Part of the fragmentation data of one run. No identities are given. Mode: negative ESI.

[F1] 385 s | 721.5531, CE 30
strong (>30%): 397.136 277.217 415.146
medium (5-30%): 235.082 179.056
weak (<5%): 161.045 305.088

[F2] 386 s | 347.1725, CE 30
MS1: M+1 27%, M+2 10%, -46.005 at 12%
strong (>30%): 301.166 217.073

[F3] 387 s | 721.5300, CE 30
strong (>30%): 397.136 277.217 415.147
medium (5-30%): 235.082 161.045
weak (<5%): 179.056 125.024 305.087 101.024

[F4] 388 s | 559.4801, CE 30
strong (>30%): 277.217
medium (5-30%): 253.093
weak (<5%): 277.326

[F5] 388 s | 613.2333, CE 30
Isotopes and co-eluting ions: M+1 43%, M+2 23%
strong (>30%): 100.933 116.928 435.188
medium (5-30%): 613.227 226.965 343.133 224.950 577.216

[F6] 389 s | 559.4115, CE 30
strong (>30%): 277.217
medium (5-30%): 253.093

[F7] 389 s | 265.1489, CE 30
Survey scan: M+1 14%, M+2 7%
strong (>30%): 265.147

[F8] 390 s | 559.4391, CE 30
strong (>30%): 277.217
medium (5-30%): 253.093

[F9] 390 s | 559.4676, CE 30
strong (>30%): 277.217
medium (5-30%): 253.093

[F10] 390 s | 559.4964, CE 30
strong (>30%): 277.217
medium (5-30%): 253.093

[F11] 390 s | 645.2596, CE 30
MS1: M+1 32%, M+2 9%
strong (>30%): 130.944 100.933

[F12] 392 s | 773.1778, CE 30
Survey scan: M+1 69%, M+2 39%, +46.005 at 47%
strong (>30%): 130.944 100.933

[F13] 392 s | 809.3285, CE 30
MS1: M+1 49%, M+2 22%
strong (>30%): 130.944 100.933

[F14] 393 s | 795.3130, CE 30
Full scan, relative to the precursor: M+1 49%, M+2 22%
strong (>30%): 116.928

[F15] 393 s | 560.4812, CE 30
strong (>30%): 278.221 277.217
medium (5-30%): 253.093 254.096

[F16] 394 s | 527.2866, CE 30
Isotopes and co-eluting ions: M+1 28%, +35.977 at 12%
strong (>30%): 277.218
medium (5-30%): 249.063 113.023 267.070

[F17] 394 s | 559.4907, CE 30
strong (>30%): 277.217
medium (5-30%): 253.093

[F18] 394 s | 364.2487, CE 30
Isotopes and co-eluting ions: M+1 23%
strong (>30%): 104.034 191.372

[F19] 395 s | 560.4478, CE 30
strong (>30%): 278.221 277.217
medium (5-30%): 253.093 254.097

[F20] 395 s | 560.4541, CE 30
strong (>30%): 278.221 277.217
medium (5-30%): 253.094 254.096

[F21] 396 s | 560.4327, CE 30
strong (>30%): 278.221 277.218
medium (5-30%): 253.093 254.096

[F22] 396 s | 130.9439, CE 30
strong (>30%): 100.932

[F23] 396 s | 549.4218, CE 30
strong (>30%): 277.218

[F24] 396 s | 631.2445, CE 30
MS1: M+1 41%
strong (>30%): 116.928

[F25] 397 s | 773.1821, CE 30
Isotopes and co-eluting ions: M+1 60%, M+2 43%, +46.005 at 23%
strong (>30%): 130.944 100.933

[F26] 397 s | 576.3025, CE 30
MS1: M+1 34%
strong (>30%): 576.255

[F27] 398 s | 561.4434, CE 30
strong (>30%): 277.217 279.224 278.221
medium (5-30%): 253.092 254.096 255.097

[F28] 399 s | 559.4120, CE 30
strong (>30%): 277.217
medium (5-30%): 253.093

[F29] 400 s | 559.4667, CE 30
strong (>30%): 277.217
medium (5-30%): 253.093

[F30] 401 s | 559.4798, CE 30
strong (>30%): 277.217
medium (5-30%): 253.093

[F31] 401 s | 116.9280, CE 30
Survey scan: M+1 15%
strong (>30%): 100.926

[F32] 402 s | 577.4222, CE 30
strong (>30%): 225.007
medium (5-30%): 164.986 299.044 277.217 148.991 152.986 206.997 243.019 125.024
weak (<5%): 122.976

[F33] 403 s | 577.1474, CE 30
strong (>30%): 225.008
medium (5-30%): 299.045 164.986 152.986 277.218 206.997 243.018 125.024 148.991
weak (<5%): 134.976

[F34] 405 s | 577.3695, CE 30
strong (>30%): 225.007
medium (5-30%): 164.986 299.045 277.218 152.986 206.997 243.018 125.024 148.991 182.997

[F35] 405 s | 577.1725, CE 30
strong (>30%): 225.008
medium (5-30%): 164.986 299.045 277.218 152.986 206.997 243.018 148.991 125.024 577.176

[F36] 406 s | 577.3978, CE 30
strong (>30%): 225.007
medium (5-30%): 164.986 299.044 277.217 152.986 206.997 243.018 148.991 125.024 182.997

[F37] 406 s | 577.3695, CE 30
strong (>30%): 225.007
medium (5-30%): 164.986 299.044 277.218 206.997 152.986 243.018 125.024 148.991 182.997

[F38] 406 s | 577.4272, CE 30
strong (>30%): 225.007
medium (5-30%): 164.986 299.044 152.986 277.217 206.997 243.018 148.991 125.024
weak (<5%): 122.975

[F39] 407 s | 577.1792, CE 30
strong (>30%): 225.007
medium (5-30%): 164.986 299.044 277.218 152.986 206.996 243.018 148.991 125.024 182.997

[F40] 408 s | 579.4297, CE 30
strong (>30%): 227.005 225.008 579.422
medium (5-30%): 226.010 301.041 164.986 277.217 166.982 125.024 299.046

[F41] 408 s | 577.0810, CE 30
strong (>30%): 225.007
medium (5-30%): 164.986 299.044 277.217 152.986 206.997 243.018 125.024 148.991
weak (<5%): 182.997

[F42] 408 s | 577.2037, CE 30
strong (>30%): 225.008
medium (5-30%): 164.986 299.044 277.218 152.986 206.997 243.018 125.024 148.991
weak (<5%): 182.997

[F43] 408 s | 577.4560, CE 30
strong (>30%): 225.008
medium (5-30%): 164.986 299.044 152.986 277.218 243.018 206.997 148.991 125.024 182.997

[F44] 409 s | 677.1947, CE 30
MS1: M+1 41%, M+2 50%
strong (>30%): 152.986 677.195 116.927
medium (5-30%): 558.273

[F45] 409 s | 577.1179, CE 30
strong (>30%): 225.008
medium (5-30%): 164.986 299.044 277.217 152.986 206.997 243.019 125.024 148.991
weak (<5%): 182.997

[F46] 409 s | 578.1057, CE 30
strong (>30%): 225.007 226.010
medium (5-30%): 164.986 299.044 152.986 278.221 243.018 206.997 300.048 125.024

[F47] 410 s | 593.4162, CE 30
strong (>30%): 152.996 277.218 241.012 315.049
medium (5-30%): 223.002
weak (<5%): 259.023 153.069

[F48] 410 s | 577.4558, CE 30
strong (>30%): 225.008
medium (5-30%): 164.986 299.045 152.986 277.218 206.997 243.018 148.991 125.024 577.461

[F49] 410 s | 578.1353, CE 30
strong (>30%): 225.007 226.011
medium (5-30%): 164.986 299.044 152.986 278.220 578.130 300.047 243.019 206.997

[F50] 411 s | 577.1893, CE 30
strong (>30%): 225.008
medium (5-30%): 164.986 299.045 277.217 152.986 243.018 206.997 148.991 125.024
weak (<5%): 122.975

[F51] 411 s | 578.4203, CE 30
strong (>30%): 225.008 164.986 226.010
medium (5-30%): 299.045 278.221 152.986 206.997 243.018 300.048 148.992

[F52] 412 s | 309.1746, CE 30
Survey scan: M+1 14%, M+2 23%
strong (>30%): 309.174

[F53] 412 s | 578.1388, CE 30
strong (>30%): 225.007 226.010
medium (5-30%): 164.986 299.044 152.986 278.220 206.996 300.046 243.018 578.147

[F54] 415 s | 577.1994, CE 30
strong (>30%): 225.007
medium (5-30%): 164.986 299.044 277.217 206.997 152.986 148.991 125.024 134.975

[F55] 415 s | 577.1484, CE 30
strong (>30%): 225.007
medium (5-30%): 299.045 164.986 277.218 152.986 206.997 148.991 125.024

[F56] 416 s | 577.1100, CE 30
strong (>30%): 225.008
medium (5-30%): 164.986 299.045 206.997 277.217 152.986 148.991 125.024
weak (<5%): 577.105

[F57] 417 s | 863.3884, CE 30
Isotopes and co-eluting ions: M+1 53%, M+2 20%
strong (>30%): 701.358 863.390
medium (5-30%): 173.044 527.305

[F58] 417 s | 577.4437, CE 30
strong (>30%): 225.008
medium (5-30%): 164.986 299.044 577.440 206.997 152.986 148.992 277.218 125.024

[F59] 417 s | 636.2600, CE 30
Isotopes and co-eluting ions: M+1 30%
strong (>30%): 116.928
medium (5-30%): 578.273

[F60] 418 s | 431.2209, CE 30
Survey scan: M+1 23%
strong (>30%): 152.995

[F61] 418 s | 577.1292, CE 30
strong (>30%): 225.007
medium (5-30%): 299.044 164.986 152.986 277.219 206.997 125.024 148.991 134.976

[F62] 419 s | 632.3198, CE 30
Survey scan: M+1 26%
strong (>30%): 112.985

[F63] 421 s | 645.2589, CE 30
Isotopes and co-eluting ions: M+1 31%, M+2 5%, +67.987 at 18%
strong (>30%): 577.270

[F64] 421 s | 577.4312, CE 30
strong (>30%): 225.007
medium (5-30%): 577.423 164.986 299.044 148.990 277.219 206.998 152.986 125.024

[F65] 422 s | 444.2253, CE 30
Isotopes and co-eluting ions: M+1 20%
strong (>30%): 276.203

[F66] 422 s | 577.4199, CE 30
strong (>30%): 225.007 164.986
medium (5-30%): 299.045 277.217 152.987 206.997 148.990 122.975 125.023
weak (<5%): 225.104

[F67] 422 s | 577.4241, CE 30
strong (>30%): 225.008
medium (5-30%): 164.986 299.044 577.430 125.024 152.986 206.996 148.990 277.218

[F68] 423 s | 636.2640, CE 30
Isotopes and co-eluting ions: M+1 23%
strong (>30%): 116.929
weak (<5%): 539.514

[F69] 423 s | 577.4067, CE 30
strong (>30%): 225.008
medium (5-30%): 299.044 164.985 277.218 148.992 152.985 206.998 125.024
weak (<5%): 409.297

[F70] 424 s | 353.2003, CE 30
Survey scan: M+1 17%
strong (>30%): 353.200

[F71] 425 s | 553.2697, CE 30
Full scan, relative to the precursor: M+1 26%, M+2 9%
strong (>30%): 553.269
medium (5-30%): 225.007

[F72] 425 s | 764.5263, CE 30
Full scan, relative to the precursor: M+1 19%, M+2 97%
strong (>30%): 563.652 565.658 764.523 561.653

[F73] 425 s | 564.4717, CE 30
strong (>30%): 279.233
medium (5-30%): 504.309 224.069

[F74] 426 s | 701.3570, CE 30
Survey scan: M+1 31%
strong (>30%): 701.356 173.045 351.071
medium (5-30%): 191.057 352.077

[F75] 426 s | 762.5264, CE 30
strong (>30%): 762.527 563.652 561.650
medium (5-30%): 520.901

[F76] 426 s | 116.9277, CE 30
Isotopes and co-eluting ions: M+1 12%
strong (>30%): 100.925

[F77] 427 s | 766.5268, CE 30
strong (>30%): 766.530 565.650 563.653

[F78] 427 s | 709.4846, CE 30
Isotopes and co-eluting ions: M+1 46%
strong (>30%): 279.233

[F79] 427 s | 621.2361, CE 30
strong (>30%): 501.230 486.210 553.273 545.217

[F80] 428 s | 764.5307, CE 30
strong (>30%): 563.653 764.530 561.651
medium (5-30%): 565.651 676.593

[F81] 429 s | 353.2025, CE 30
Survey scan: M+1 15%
strong (>30%): 353.201
medium (5-30%): 191.055

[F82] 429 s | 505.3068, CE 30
strong (>30%): 277.217 255.234
medium (5-30%): 280.237 152.995

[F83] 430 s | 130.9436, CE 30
strong (>30%): 100.933

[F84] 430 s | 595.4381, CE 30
strong (>30%): 152.995 279.233 241.012 315.048
medium (5-30%): 223.001 259.022
weak (<5%): 279.328

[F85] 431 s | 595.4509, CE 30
strong (>30%): 152.996 279.233 241.012 315.049
medium (5-30%): 223.001

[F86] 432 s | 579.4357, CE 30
strong (>30%): 225.007
medium (5-30%): 164.986 579.428 299.044 279.233 152.986 206.997 243.018 125.024 148.991

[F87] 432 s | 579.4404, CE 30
strong (>30%): 225.007
medium (5-30%): 164.986 299.044 579.447 279.233 152.986 243.017 206.997 125.024 182.997

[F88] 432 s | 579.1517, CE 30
strong (>30%): 225.008
medium (5-30%): 299.045 164.986 279.233 152.986 206.997 243.019 125.024
weak (<5%): 148.991

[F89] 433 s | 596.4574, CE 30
strong (>30%): 152.996 280.236 279.233 241.012
medium (5-30%): 315.049 223.001 316.051 153.998 242.016
weak (<5%): 224.005

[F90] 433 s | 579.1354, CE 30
strong (>30%): 225.007
medium (5-30%): 299.045 164.986 279.234 152.986 243.018 206.997 125.024
weak (<5%): 122.976

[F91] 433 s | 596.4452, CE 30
strong (>30%): 152.995 280.237 279.234 241.012 315.049
medium (5-30%): 316.052 153.999 223.001 242.015
weak (<5%): 171.007

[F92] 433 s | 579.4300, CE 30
strong (>30%): 225.007
medium (5-30%): 299.044 164.986 579.431 279.234 152.986 206.998 243.017 148.991 182.996

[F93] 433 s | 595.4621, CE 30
strong (>30%): 279.233 152.996 241.012 315.049
medium (5-30%): 223.002
weak (<5%): 171.005

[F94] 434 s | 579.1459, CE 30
strong (>30%): 225.007
medium (5-30%): 299.045 164.986 279.232 206.997 152.985 148.991 125.025 243.018
weak (<5%): 182.996

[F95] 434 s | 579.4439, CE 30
strong (>30%): 225.008
medium (5-30%): 164.986 579.446 299.045 152.986 279.234 243.017 125.024 148.992 206.997

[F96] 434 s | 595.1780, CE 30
strong (>30%): 152.995 279.233 241.012 315.049
medium (5-30%): 223.001

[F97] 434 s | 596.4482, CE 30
strong (>30%): 152.996 280.237 279.234 241.012
medium (5-30%): 315.050 223.002 316.052 153.999 242.016
weak (<5%): 259.022

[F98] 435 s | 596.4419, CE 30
strong (>30%): 152.996 280.237 279.234 241.012
medium (5-30%): 315.049 223.001 316.052 153.999 242.016
weak (<5%): 259.024

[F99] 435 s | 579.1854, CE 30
strong (>30%): 225.007
medium (5-30%): 299.045 164.986 279.233 243.017 206.997 152.986 125.024 182.997 148.991

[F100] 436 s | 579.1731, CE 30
strong (>30%): 225.007
medium (5-30%): 299.045 164.986 279.234 152.986 206.997 243.018 579.172 148.991 225.099

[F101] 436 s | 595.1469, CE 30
strong (>30%): 152.995 279.233 241.012 315.049
medium (5-30%): 223.001 279.339

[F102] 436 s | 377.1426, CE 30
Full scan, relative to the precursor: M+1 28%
strong (>30%): 116.928 100.933

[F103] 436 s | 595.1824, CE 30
strong (>30%): 152.995 279.233 241.012 315.049
medium (5-30%): 223.001
weak (<5%): 171.006

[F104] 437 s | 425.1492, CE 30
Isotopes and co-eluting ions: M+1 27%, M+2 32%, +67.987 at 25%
strong (>30%): 102.932

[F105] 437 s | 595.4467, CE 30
strong (>30%): 152.996 279.233 241.012 315.049
medium (5-30%): 223.001
weak (<5%): 333.060

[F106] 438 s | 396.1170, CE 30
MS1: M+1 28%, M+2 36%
strong (>30%): 118.899
medium (5-30%): 119.908 103.912 360.142

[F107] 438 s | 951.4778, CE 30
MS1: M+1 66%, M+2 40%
strong (>30%): 951.477
medium (5-30%): 600.224 277.217

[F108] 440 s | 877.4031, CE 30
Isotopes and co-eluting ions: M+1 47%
strong (>30%): 877.403 715.371 541.320 335.078 173.046 179.034
medium (5-30%): 513.105 161.025 193.050

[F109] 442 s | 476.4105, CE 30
strong (>30%): 152.995 171.006
medium (5-30%): 402.242

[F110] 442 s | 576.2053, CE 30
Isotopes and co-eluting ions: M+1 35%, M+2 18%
strong (>30%): 468.162 576.211 485.163 116.929 236.928
medium (5-30%): 171.005 513.698

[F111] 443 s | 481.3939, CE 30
strong (>30%): 245.043 152.996
medium (5-30%): 253.218 171.006

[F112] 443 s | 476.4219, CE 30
strong (>30%): 152.995 171.006 402.242

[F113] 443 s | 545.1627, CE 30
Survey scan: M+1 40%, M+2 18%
strong (>30%): 477.281 164.905 193.908
medium (5-30%): 178.885 194.917 266.938 250.943 267.945 152.995 167.012

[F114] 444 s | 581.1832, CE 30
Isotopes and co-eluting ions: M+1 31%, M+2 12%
strong (>30%): 277.218
medium (5-30%): 236.926 581.184 227.007 445.240 206.915 152.994 301.043 490.141 163.899

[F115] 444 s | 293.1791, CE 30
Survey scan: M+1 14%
strong (>30%): 293.180

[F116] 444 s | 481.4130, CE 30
strong (>30%): 245.043 152.995
medium (5-30%): 253.217 171.006

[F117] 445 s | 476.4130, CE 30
strong (>30%): 171.006 152.996
medium (5-30%): 402.242
weak (<5%): 153.071

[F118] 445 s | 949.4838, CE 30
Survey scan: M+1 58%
strong (>30%): 481.258
medium (5-30%): 245.043 949.486 253.215 445.236 277.219

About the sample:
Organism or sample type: Ipomoea batatas
Acquired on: Shimadzu LCMS-9030
Strain: Blesbok
Material: leaves
Method: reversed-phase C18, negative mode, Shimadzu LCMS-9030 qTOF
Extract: 80% methanol
Sample: number: 2
Data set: Metabolomic profiles of sweet potato (Ipomoea batatas) cultivars: Insights into biochemical differences
